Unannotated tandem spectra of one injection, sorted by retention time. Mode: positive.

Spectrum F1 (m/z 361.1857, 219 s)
70-100%: [289.163]
30-70%: [361.186]
10-30%: [86.101 / 290.169]
0-10%: [120.084 / 123.048 / 133.108 / 338.915 / 359.127]

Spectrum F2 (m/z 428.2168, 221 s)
70-100%: [216.126]
30-70%: [110.076 / 159.071 / 217.135 / 273.126]
10-30%: [86.100 / 115.043 / 120.085 / 123.121 / 136.080 / 137.065 / 156.080 / 159.117 / 173.132 / 347.133 / 383.991 / 406.123]
0-10%: [70.071 / 84.050 / 84.086 / 102.096 / 130.068 / 135.085 / 147.121 / 233.132 / 242.141 / 245.131 / 255.116 / 274.125 / 365.203 / 388.107 / 407.122 / 425.208 / 426.178 / 426.258 / 428.219]

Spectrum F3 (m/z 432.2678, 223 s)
70-100%: [136.080]
30-70%: [86.102 / 147.116 / 187.110 / 215.105 / 216.125 / 279.100]
10-30%: [84.085 / 110.075 / 115.043 / 129.105 / 130.091 / 159.069 / 159.095 / 159.118 / 170.065 / 173.132 / 249.163 / 251.106 / 260.198 / 328.188 / 378.168 / 379.172 / 389.119 / 392.187 / 406.120 / 430.242]
0-10%: [123.121 / 130.070 / 137.082 / 199.184 / 199.995 / 273.126 / 373.281 / 388.109 / 429.246]

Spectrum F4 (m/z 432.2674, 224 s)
70-100%: [136.080]
30-70%: [86.101 / 215.107 / 279.100]
10-30%: [84.086 / 120.086 / 129.108 / 130.090 / 137.084 / 147.117 / 159.096 / 187.112 / 249.162 / 251.104 / 260.199 / 328.187 / 378.167]
0-10%: [72.086 / 87.106 / 110.076 / 137.063 / 185.168 / 188.116 / 199.184 / 216.120 / 229.157 / 233.098 / 277.157 / 280.102 / 284.123 / 373.286 / 389.114 / 392.181 / 406.124 / 407.126 / 429.242]

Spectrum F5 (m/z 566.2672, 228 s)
70-100%: [159.096 / 272.178]
30-70%: [130.070]
10-30%: [86.101 / 110.074 / 120.086 / 132.105 / 136.079 / 144.081 / 156.081 / 162.080 / 169.139 / 180.105 / 187.088 / 199.182 / 200.146 / 212.108 / 227.160 / 229.124 / 229.160 / 234.136 / 235.122 / 255.151 / 273.180 / 398.173 / 484.309 / 559.304 / 563.288 / 564.289]
0-10%: [189.074 / 233.155 / 243.091 / 250.120 / 263.141 / 265.088 / 300.173]

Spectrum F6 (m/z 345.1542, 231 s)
70-100%: [273.135 / 345.156]
10-30%: [85.034 / 274.139]
0-10%: [91.060 / 95.091 / 103.059 / 110.078 / 116.074 / 130.068 / 137.064 / 137.137 / 144.104 / 145.106 / 149.102 / 162.064 / 179.106 / 185.171 / 186.099 / 259.086 / 283.087 / 287.150 / 309.086 / 327.100 / 343.162]

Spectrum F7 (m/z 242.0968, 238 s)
70-100%: [137.064]
30-70%: [179.006 / 197.015]
10-30%: [122.039 / 160.996 / 215.026]
0-10%: [94.044 / 123.046 / 138.067 / 150.070 / 174.049 / 187.079 / 188.066 / 198.021 / 205.091 / 211.078 / 216.028 / 229.090 / 239.028 / 242.096]

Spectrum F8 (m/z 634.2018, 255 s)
70-100%: [536.236]
10-30%: [537.240 / 554.246]
0-10%: [534.219 / 538.237]

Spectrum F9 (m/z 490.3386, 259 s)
70-100%: [490.338]
10-30%: [85.034 / 86.102 / 120.084 / 243.174 / 275.202 / 293.214]
0-10%: [81.076 / 84.086 / 95.093 / 109.105 / 116.076 / 119.090 / 121.107 / 123.120 / 133.106 / 135.119 / 137.067 / 144.106 / 155.109 / 159.122 / 161.133 / 177.131 / 180.107 / 184.065 / 185.172 / 197.132 / 203.133 / 233.169 / 265.218 / 345.147 / 349.170 / 367.179 / 377.230 / 410.259 / 487.273]

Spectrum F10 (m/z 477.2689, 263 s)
70-100%: [477.269]
30-70%: [405.248]
10-30%: [351.186 / 369.199 / 406.253]
0-10%: [126.027 / 145.106 / 147.123 / 159.121 / 161.136 / 173.138 / 227.145 / 229.078 / 247.089 / 319.246 / 333.178 / 337.255 / 352.192 / 387.204 / 407.256 / 451.171 / 462.262]

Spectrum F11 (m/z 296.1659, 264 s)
70-100%: [124.080 / 285.161]
30-70%: [110.065 / 125.086 / 136.080 / 164.074 / 211.127]
10-30%: [81.076 / 95.053 / 95.090 / 96.088 / 105.074 / 106.071 / 121.106 / 126.094 / 127.011 / 143.043 / 161.052 / 162.086 / 166.089 / 175.034 / 180.105 / 193.042 / 199.995 / 212.130 / 223.122 / 224.134 / 225.140 / 227.141 / 232.126 / 239.154 / 269.131 / 270.139 / 271.146 / 283.146 / 286.166]

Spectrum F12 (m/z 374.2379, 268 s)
70-100%: [95.090]
30-70%: [81.075 / 93.075 / 107.090 / 109.104 / 119.089 / 121.106 / 135.121 / 145.105 / 147.120 / 159.121 / 279.235 / 313.223]
10-30%: [79.060 / 83.090 / 91.060 / 105.074 / 123.085 / 123.121 / 131.089 / 133.105 / 137.100 / 137.138 / 149.100 / 149.137 / 161.136 / 171.119 / 173.136 / 175.150 / 185.136 / 187.150 / 243.213 / 247.173 / 261.223 / 295.211 / 355.263]

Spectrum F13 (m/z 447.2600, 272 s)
70-100%: [375.237 / 447.258]
10-30%: [376.240]
0-10%: [107.091 / 109.105 / 110.075 / 159.120 / 253.198 / 255.213 / 351.184 / 369.198 / 445.259]

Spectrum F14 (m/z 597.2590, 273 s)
70-100%: [462.269]
30-70%: [337.255]
10-30%: [126.027 / 208.068 / 227.146 / 319.245 / 338.258 / 344.173 / 345.177 / 463.272]
0-10%: [199.152 / 209.135 / 213.167 / 227.183 / 343.167 / 464.269 / 469.252 / 470.263 / 480.278 / 554.247 / 572.252 / 594.333 / 595.350]

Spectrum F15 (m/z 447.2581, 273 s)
70-100%: [375.237 / 447.259]
10-30%: [376.241]
0-10%: [124.080 / 351.185 / 445.259]

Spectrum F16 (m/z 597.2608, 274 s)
70-100%: [462.268]
30-70%: [337.254]
10-30%: [126.026 / 208.066 / 227.145 / 319.244 / 338.258 / 344.172 / 345.178 / 463.272]
0-10%: [159.120 / 199.151 / 209.135 / 213.167 / 227.183 / 241.197 / 343.167 / 346.179 / 464.270 / 469.256 / 470.264 / 480.279 / 554.246 / 572.256 / 594.333 / 595.345]

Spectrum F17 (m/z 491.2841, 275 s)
70-100%: [419.263 / 491.284]
10-30%: [351.189 / 369.195 / 420.266 / 489.318]
0-10%: [86.101 / 120.084 / 209.136 / 229.076 / 233.166 / 247.089 / 261.163 / 333.178 / 349.172 / 367.179 / 368.181 / 370.207 / 387.210 / 388.208 / 421.269 / 465.253 / 472.356 / 489.236]

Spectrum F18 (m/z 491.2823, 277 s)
70-100%: [419.262 / 491.284]
10-30%: [420.268]
0-10%: [120.086 / 351.184 / 369.198 / 387.206 / 421.266 / 465.256 / 489.323]

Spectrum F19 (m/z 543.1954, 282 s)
70-100%: [401.196]
30-70%: [331.083]
10-30%: [402.199 / 445.234 / 543.197]
0-10%: [148.008 / 150.007 / 173.134 / 297.164 / 317.176 / 332.085 / 395.487 / 446.231 / 460.268 / 460.307 / 463.239 / 486.257 / 500.211 / 522.266 / 525.182 / 536.234 / 540.267 / 541.316]

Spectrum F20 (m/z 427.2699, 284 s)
70-100%: [427.269]
10-30%: [137.064 / 159.121 / 165.097 / 353.250 / 371.261 / 425.252]
0-10%: [91.060 / 93.074 / 95.091 / 105.076 / 107.090 / 109.103 / 121.069 / 121.105 / 131.089 / 135.121 / 143.089 / 145.104 / 147.122 / 149.063 / 157.103 / 197.134 / 225.167 / 227.184 / 229.162 / 245.163 / 255.100 / 255.219 / 267.176 / 315.134 / 335.239 / 353.214 / 354.252 / 372.256 / 425.227]

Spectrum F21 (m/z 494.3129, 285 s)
70-100%: [312.197]
30-70%: [313.184 / 330.210]
10-30%: [93.075 / 105.074 / 133.107 / 134.062 / 136.080 / 159.121 / 171.120 / 172.085 / 204.071 / 258.191 / 267.179 / 277.218 / 287.166 / 319.248 / 331.084 / 331.213 / 337.262 / 341.180 / 349.169 / 367.133 / 376.214 / 394.274 / 397.275 / 398.279 / 405.194 / 412.285 / 419.275 / 429.236 / 447.243 / 462.264 / 463.232 / 491.285 / 491.342]

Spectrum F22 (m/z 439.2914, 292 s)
70-100%: [137.063]
30-70%: [131.075 / 351.087]
10-30%: [103.080 / 123.048 / 151.081 / 277.182 / 308.070 / 382.321 / 422.157]
0-10%: [115.080 / 119.092 / 135.122 / 138.067 / 145.034 / 145.104 / 147.119 / 149.100 / 159.122 / 171.119 / 177.061 / 213.164 / 247.122 / 248.129 / 250.146 / 254.198 / 264.151 / 267.173 / 309.073 / 319.062 / 323.097 / 325.106 / 355.260 / 371.258 / 427.217 / 437.238]

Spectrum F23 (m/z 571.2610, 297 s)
70-100%: [571.262]
30-70%: [471.310 / 569.246]
10-30%: [411.223 / 429.234 / 447.242 / 527.200 / 528.205 / 535.241 / 553.249]
0-10%: [116.075 / 148.009 / 243.146 / 355.263 / 392.283 / 393.208 / 412.222 / 430.233 / 448.246 / 465.255 / 472.312 / 473.295 / 509.189 / 510.197 / 518.232 / 522.280 / 522.782 / 529.201 / 536.238 / 545.206 / 546.216 / 547.213 / 551.235 / 554.255 / 555.255 / 569.186]

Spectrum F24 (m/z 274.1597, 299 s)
70-100%: [224.127]
30-70%: [105.075 / 159.122 / 206.118 / 215.122]
10-30%: [81.076 / 93.075 / 95.090 / 107.090 / 117.075 / 119.091 / 121.105 / 131.090 / 133.104 / 135.119 / 143.057 / 143.090 / 145.103 / 147.124 / 161.136 / 164.083 / 182.093 / 185.135 / 187.109 / 190.100 / 191.110 / 193.043 / 197.110 / 200.117 / 213.164 / 231.091 / 233.134 / 251.097 / 253.114 / 269.108 / 271.121]

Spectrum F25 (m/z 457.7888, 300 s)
70-100%: [389.252]
30-70%: [355.266 / 447.243]
10-30%: [149.101 / 159.120 / 161.137 / 356.268 / 387.237 / 409.184 / 429.234 / 431.266 / 432.267 / 445.207 / 448.249 / 449.273]
0-10%: [85.032 / 95.091 / 107.090 / 121.105 / 133.105 / 135.121 / 145.106 / 147.121 / 173.137 / 175.152 / 187.154 / 199.151 / 353.204 / 373.274 / 393.272 / 407.174 / 411.226 / 413.250 / 427.196 / 446.211 / 456.243]

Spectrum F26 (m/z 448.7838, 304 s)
70-100%: [355.265 / 445.227 / 447.244]
30-70%: [159.121 / 429.234]
10-30%: [135.120 / 145.106 / 147.121 / 161.137 / 337.256 / 353.250 / 356.267 / 373.276 / 411.222 / 427.217 / 430.235 / 446.232]
0-10%: [81.076 / 95.089 / 105.074 / 107.090 / 109.105 / 119.090 / 149.136 / 173.135 / 185.135 / 193.124 / 195.140 / 199.151 / 213.168 / 227.184 / 335.239 / 371.259 / 409.212 / 412.228 / 428.224]

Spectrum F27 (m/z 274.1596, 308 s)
70-100%: [224.129]
30-70%: [159.121 / 215.123]
10-30%: [95.090 / 98.981 / 105.074 / 107.090 / 119.090 / 121.105 / 131.091 / 133.106 / 143.059 / 145.103 / 147.121 / 161.135 / 172.088 / 183.086 / 187.091 / 187.112 / 191.105 / 196.098 / 197.111 / 200.115 / 203.107 / 206.116 / 233.134 / 251.100 / 269.108 / 271.125]
0-10%: [97.973 / 109.109 / 181.095 / 189.090 / 190.098 / 199.105 / 203.061]

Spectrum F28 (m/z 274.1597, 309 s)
70-100%: [224.128]
30-70%: [206.116 / 215.123]
10-30%: [81.074 / 91.060 / 93.075 / 95.090 / 98.980 / 105.076 / 119.090 / 133.107 / 145.104 / 147.120 / 159.123 / 161.135 / 181.093 / 183.090 / 187.109 / 189.090 / 190.099 / 196.098 / 200.118 / 203.106 / 233.133 / 269.111]
0-10%: [97.972 / 107.090 / 121.105 / 157.105 / 171.122 / 172.086 / 175.032 / 178.101 / 197.111 / 199.069 / 271.125]

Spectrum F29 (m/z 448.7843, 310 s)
70-100%: [447.244]
10-30%: [159.121 / 355.265 / 429.233]
0-10%: [133.106 / 135.120 / 145.106 / 147.120 / 161.137 / 195.141 / 337.255 / 356.269 / 373.276 / 411.223 / 430.239 / 445.227 / 446.281]

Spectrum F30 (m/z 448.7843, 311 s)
70-100%: [447.244]
30-70%: [429.233]
10-30%: [159.121 / 355.266]
0-10%: [95.091 / 133.105 / 135.121 / 145.105 / 147.120 / 161.137 / 195.141 / 356.270 / 373.274 / 411.222 / 430.237 / 445.226 / 446.282]

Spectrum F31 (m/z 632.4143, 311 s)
70-100%: [632.415]
30-70%: [355.266 / 447.245]
10-30%: [373.276 / 465.254]
0-10%: [95.090 / 147.121 / 159.120 / 161.136 / 195.143 / 199.150 / 337.255 / 353.250 / 356.269 / 371.258 / 374.280 / 391.288 / 410.258 / 410.762 / 419.265 / 419.769 / 427.218 / 429.233 / 430.240 / 437.277 / 445.229 / 446.281 / 446.784 / 448.247 / 466.258 / 483.264 / 605.399 / 614.401 / 614.909 / 623.409 / 623.910]

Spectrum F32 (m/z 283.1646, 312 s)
70-100%: [215.123 / 224.128]
30-70%: [206.118 / 233.133]
10-30%: [95.090 / 105.074 / 159.120 / 190.098 / 196.097 / 197.112 / 200.117 / 203.105 / 269.110 / 271.125]
0-10%: [81.076 / 91.059 / 93.074 / 98.981 / 107.091 / 109.106 / 119.090 / 131.089 / 133.106 / 135.120 / 143.059 / 145.106 / 147.123 / 157.104 / 161.137 / 164.082 / 171.119 / 181.093 / 187.093 / 187.110 / 191.108 / 205.108]

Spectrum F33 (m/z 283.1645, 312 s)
70-100%: [215.123 / 224.128]
30-70%: [206.118]
10-30%: [93.075 / 95.090 / 105.074 / 107.090 / 119.090 / 145.105 / 159.121 / 161.136 / 187.110 / 196.098 / 197.112 / 200.119 / 203.107 / 233.134 / 271.125]
0-10%: [81.076 / 98.981 / 121.106 / 131.090 / 133.105 / 135.121 / 147.120 / 157.106 / 172.087 / 178.101 / 181.094 / 183.089 / 190.096 / 191.108 / 193.042 / 205.104 / 251.097 / 269.109]

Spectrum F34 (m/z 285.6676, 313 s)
70-100%: [215.123 / 224.128]
30-70%: [206.118]
10-30%: [105.075 / 107.090 / 159.121 / 187.109 / 190.097 / 196.099 / 197.111 / 200.118 / 233.133]
0-10%: [81.075 / 91.059 / 93.074 / 95.090 / 98.980 / 119.090 / 121.105 / 131.090 / 133.106 / 143.059 / 145.106 / 147.121 / 161.137 / 181.092 / 183.090 / 191.110 / 203.104 / 205.105 / 225.129 / 251.098 / 253.114 / 269.110 / 269.193 / 271.125]

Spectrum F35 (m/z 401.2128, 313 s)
70-100%: [222.189]
30-70%: [280.174 / 308.171]
10-30%: [155.147 / 223.192 / 262.182 / 281.178 / 309.173]
0-10%: [107.090 / 121.105 / 133.106 / 135.121 / 137.137 / 139.025 / 145.064 / 149.136 / 154.035 / 156.080 / 159.123 / 163.153 / 204.185 / 206.193 / 212.152 / 221.182 / 223.053 / 239.146 / 240.157 / 240.201 / 246.037 / 246.190 / 263.156 / 298.199 / 363.306]

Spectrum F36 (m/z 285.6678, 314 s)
70-100%: [224.128]
30-70%: [206.118 / 215.123]
10-30%: [95.090 / 105.075 / 133.105 / 159.120 / 196.099 / 197.112 / 200.117 / 233.133 / 269.109]
0-10%: [81.075 / 93.075 / 107.090 / 119.090 / 121.106 / 131.089 / 143.060 / 145.105 / 147.121 / 157.106 / 161.136 / 170.081 / 178.101 / 181.095 / 187.108 / 190.097 / 191.109 / 203.104 / 205.108 / 209.123 / 223.120 / 242.140 / 269.191 / 271.125]

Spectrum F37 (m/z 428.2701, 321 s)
70-100%: [355.265]
30-70%: [373.275]
10-30%: [147.121 / 159.120 / 161.136 / 247.172 / 356.269 / 411.222]
0-10%: [107.090 / 119.090 / 133.106 / 135.120 / 145.105 / 173.137 / 199.152 / 207.140 / 211.151 / 213.166 / 245.157 / 259.171 / 261.188 / 337.254 / 374.279 / 393.212 / 412.224]

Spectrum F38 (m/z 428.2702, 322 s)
70-100%: [355.265]
10-30%: [356.269 / 373.276 / 411.222]
0-10%: [119.089 / 133.105 / 145.105 / 147.121 / 159.121 / 161.136 / 199.152 / 213.167 / 227.182 / 245.156 / 247.173 / 261.188 / 337.254 / 374.279 / 393.212 / 412.226]

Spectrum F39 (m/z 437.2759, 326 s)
70-100%: [355.266]
30-70%: [409.181]
10-30%: [159.120 / 204.178 / 227.183 / 267.209 / 276.197 / 335.193 / 339.234 / 356.267 / 407.171 / 427.196]
0-10%: [107.090 / 119.090 / 131.091 / 147.123 / 149.099 / 161.139 / 185.135 / 187.150 / 199.151 / 205.184 / 213.166 / 255.214 / 261.191 / 336.196 / 353.204 / 357.274 / 373.273 / 408.187 / 410.197 / 411.212 / 425.192 / 428.199 / 429.232 / 434.289]

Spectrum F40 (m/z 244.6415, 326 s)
70-100%: [224.128]
30-70%: [97.972 / 105.075 / 107.090 / 169.075 / 170.082 / 206.118]
10-30%: [81.076 / 91.059 / 93.076 / 115.983 / 119.090 / 131.090 / 133.106 / 143.090 / 144.098 / 145.105 / 146.113 / 147.120 / 157.106 / 159.121 / 175.032 / 177.048 / 177.090 / 183.090 / 185.053 / 190.097 / 193.043 / 195.058 / 196.098 / 197.110 / 203.064 / 203.106 / 215.123 / 217.079 / 233.133]

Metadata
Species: Mus musculus
Instrument: impact
Study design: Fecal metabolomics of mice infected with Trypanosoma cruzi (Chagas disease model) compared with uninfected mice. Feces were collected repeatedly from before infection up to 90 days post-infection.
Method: LC-MS C18 positive ESI, maXis Impact
Treatment: uninfected control
Infection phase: post
Material: feces
Latitude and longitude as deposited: 32.84 N, 117.26 W
Time: day 10 post-infection
Health: healthy
Extract: 50% methanol
Keywords: Chagas, fecal, Trypanosoma cruzi
